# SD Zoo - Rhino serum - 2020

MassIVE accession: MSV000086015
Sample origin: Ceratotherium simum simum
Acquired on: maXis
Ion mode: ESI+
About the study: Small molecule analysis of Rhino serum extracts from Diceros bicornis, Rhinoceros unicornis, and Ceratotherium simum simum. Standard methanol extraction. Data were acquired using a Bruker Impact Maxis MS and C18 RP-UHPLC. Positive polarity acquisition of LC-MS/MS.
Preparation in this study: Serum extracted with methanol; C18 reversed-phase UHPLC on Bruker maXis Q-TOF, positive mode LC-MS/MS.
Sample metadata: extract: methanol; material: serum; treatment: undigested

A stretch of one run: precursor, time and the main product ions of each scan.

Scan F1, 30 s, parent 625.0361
622.029, 1000; 623.032, 184; 540.005, 126; 477.988, 51; 558.017, 41; 393.971, 30

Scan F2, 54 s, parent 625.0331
622.029, 1000; 623.032, 191; 540.006, 120; 477.989, 49; 558.018, 41

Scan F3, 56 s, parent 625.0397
622.029, 1000; 623.032, 193; 540.006, 130; 477.989, 47; 558.016, 38

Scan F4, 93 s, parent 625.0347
622.029, 1000; 623.032, 198; 540.006, 124; 477.989, 44; 558.016, 37

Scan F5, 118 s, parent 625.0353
622.029, 1000; 623.032, 192; 540.007, 121; 477.988, 44; 558.016, 43

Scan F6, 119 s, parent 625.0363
622.029, 1000; 623.032, 188; 540.006, 123; 477.990, 49; 558.017, 37; 475.993, 33

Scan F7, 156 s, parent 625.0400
622.029, 1000; 623.032, 186; 540.006, 136; 477.990, 55; 558.018, 40

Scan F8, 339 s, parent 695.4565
695.456, 1000; 398.244, 64; 323.148, 43; 276.081, 37; 523.224, 29

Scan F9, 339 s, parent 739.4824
739.484, 1000; 398.242, 60; 437.192, 40

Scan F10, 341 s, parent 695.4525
695.456, 1000; 151.073, 24

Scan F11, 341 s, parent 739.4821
739.483, 1000; 437.191, 88; 438.183, 40

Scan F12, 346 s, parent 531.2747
119.086, 1000; 133.065, 154; 120.089, 120; 263.128, 73; 135.080, 49

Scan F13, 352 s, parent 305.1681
164.040, 1000; 165.048, 944; 305.170, 360; 163.034, 128; 166.051, 92; 132.070, 59; 167.045, 42

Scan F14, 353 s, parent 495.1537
437.193, 1000; 438.195, 252; 161.013, 86; 439.199, 86; 267.119, 61; 179.067, 54

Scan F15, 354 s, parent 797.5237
797.522, 1000; 437.194, 774; 438.198, 264; 385.186, 79; 439.201, 63; 381.181, 46; 195.097, 41; 454.162, 33

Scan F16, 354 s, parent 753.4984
753.497, 1000; 437.195, 490; 438.200, 93; 341.162, 53; 439.201, 39; 602.033, 28; 507.201, 26; 750.397, 25

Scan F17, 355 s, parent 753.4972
753.496, 1000; 437.194, 196; 438.201, 71; 341.156, 51; 197.081, 25; 337.169, 20; 321.174, 19

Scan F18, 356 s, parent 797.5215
797.524, 1000; 437.194, 403; 438.200, 103; 223.095, 26; 237.112, 25; 385.185, 23; 123.039, 22; 439.199, 21

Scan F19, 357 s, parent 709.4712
709.472, 1000; 437.195, 123; 438.200, 66; 123.040, 18; 237.109, 14

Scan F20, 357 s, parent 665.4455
665.444, 1000; 437.193, 107; 438.199, 25; 663.425, 19

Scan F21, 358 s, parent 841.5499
841.543, 1000; 437.199, 188; 438.202, 54; 179.114, 52; 209.085, 52

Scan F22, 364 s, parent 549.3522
549.344, 1000; 101.060, 85; 177.116, 66; 101.098, 56

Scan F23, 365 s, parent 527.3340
527.330, 1000; 89.059, 88; 191.133, 77; 181.084, 70; 123.041, 54; 145.122, 47; 195.097, 45; 237.113, 45;
169.087, 44; 221.073, 42

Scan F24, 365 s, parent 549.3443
549.343, 1000; 311.144, 40; 133.083, 39; 89.058, 38; 237.107, 37

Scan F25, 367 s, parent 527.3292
527.330, 1000; 195.098, 115; 123.081, 108; 89.059, 63; 147.103, 56; 253.086, 56; 209.077, 55; 524.309, 55

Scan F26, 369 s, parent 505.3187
505.317, 1000; 89.060, 71; 137.058, 70; 139.003, 54; 502.314, 52

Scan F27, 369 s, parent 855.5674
855.567, 1000; 193.054, 29

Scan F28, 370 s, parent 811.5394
811.537, 1000; 335.157, 22

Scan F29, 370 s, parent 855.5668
855.564, 1000; 169.090, 22; 281.088, 20

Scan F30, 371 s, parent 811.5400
811.539, 1000; 211.094, 20; 223.097, 15

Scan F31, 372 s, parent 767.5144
767.514, 1000; 211.093, 22; 437.195, 16

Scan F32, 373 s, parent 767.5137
767.513, 1000; 209.078, 28; 765.380, 16; 265.110, 15; 137.054, 14; 193.083, 14; 397.180, 14; 153.055, 13;
195.101, 13; 138.065, 13

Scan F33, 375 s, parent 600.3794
600.378, 1000; 89.061, 71; 133.086, 62; 123.044, 48; 597.878, 42; 597.358, 39; 145.124, 36; 123.082, 25;
209.074, 25; 177.111, 22

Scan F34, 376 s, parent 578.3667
578.364, 1000; 133.085, 48; 575.367, 33; 576.373, 26; 546.340, 20

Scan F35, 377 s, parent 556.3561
556.353, 1000; 133.085, 88; 553.844, 42; 89.059, 31; 293.141, 29; 295.148, 26

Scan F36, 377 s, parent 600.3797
600.376, 1000; 133.087, 106; 89.061, 66; 253.138, 47; 598.374, 38

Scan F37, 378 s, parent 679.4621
679.460, 1000; 80.949, 16

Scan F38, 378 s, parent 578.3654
578.364, 1000; 461.220, 25; 575.354, 23; 127.074, 22; 123.043, 21; 123.079, 20; 177.113, 20; 89.059, 19

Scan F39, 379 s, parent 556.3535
556.349, 1000; 133.087, 62; 553.846, 57; 181.084, 29; 123.041, 24; 116.083, 22; 89.058, 21; 253.108, 19;
197.076, 19; 134.091, 17

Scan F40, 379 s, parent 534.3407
534.338, 1000; 133.085, 46; 89.060, 39; 103.076, 33; 531.834, 31; 101.097, 22

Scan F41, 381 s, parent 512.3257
512.324, 1000; 89.060, 83; 509.822, 58; 509.311, 51; 133.086, 39; 195.098, 36; 175.027, 33; 239.090, 32;
97.067, 28; 309.135, 28; 509.270, 26

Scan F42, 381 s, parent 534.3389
534.337, 1000; 165.092, 32; 123.041, 29; 133.086, 25; 531.331, 24; 531.288, 22; 531.836, 22

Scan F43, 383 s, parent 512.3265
512.323, 1000; 509.321, 57; 181.084, 53; 509.818, 53; 123.040, 41; 237.106, 31

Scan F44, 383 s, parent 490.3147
490.311, 1000; 89.062, 62; 204.042, 33; 133.085, 32; 419.203, 32; 487.298, 29; 487.805, 29; 101.061, 29;
156.080, 29

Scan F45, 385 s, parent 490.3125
490.312, 1000; 133.084, 76; 487.318, 62; 123.083, 39; 265.099, 36; 197.077, 35; 89.060, 33; 101.097, 32

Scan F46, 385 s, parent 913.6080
913.609, 1000; 150.357, 34; 137.058, 20

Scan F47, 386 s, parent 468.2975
468.298, 1000; 181.084, 99; 235.132, 69; 350.183, 66; 89.059, 64; 137.059, 61; 179.101, 61; 237.110, 61;
197.082, 61; 253.107, 61; 177.093, 56; 265.100, 56

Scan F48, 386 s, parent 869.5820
869.587, 1000; 567.292, 16

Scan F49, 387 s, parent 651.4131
651.412, 1000; 649.421, 33; 133.084, 26; 237.108, 25; 177.113, 24; 191.126, 22; 179.116, 21

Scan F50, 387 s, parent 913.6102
913.607, 1000; 193.086, 25

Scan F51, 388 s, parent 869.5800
869.583, 1000; 869.487, 19

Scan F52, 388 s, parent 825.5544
825.556, 1000; 825.786, 15

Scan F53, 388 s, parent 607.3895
607.387, 1000; 133.086, 58; 89.059, 50; 123.043, 36; 605.362, 30; 604.381, 25; 605.325, 21; 249.150, 20;
604.889, 17; 329.203, 16; 295.155, 16

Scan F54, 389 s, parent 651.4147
651.411, 1000; 89.061, 38; 123.041, 35; 321.157, 25; 251.122, 24

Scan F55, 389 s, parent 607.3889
607.386, 1000; 133.084, 52; 89.062, 29; 357.146, 18; 181.084, 18; 223.095, 17; 604.395, 17; 177.090, 16;
293.140, 16; 605.364, 15

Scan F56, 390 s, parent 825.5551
825.557, 1000; 825.426, 17; 825.691, 13

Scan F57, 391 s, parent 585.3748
585.372, 1000; 89.060, 64; 133.088, 39; 137.057, 35; 103.075, 32; 147.104, 30; 582.360, 29; 159.139, 25;
101.060, 23; 295.114, 22; 582.857, 20; 177.110, 19; 583.368, 18; 223.098, 16

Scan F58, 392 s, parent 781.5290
781.527, 1000; 235.086, 18; 341.144, 13

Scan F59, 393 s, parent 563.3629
563.359, 1000; 89.061, 26; 147.104, 20; 133.087, 18; 103.076, 16; 143.108, 15; 561.346, 15; 87.043, 12

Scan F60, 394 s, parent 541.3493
541.345, 1000; 89.062, 51; 103.076, 27; 237.109, 25; 539.298, 23; 539.840, 19; 133.085, 18; 161.022, 17;
121.105, 16
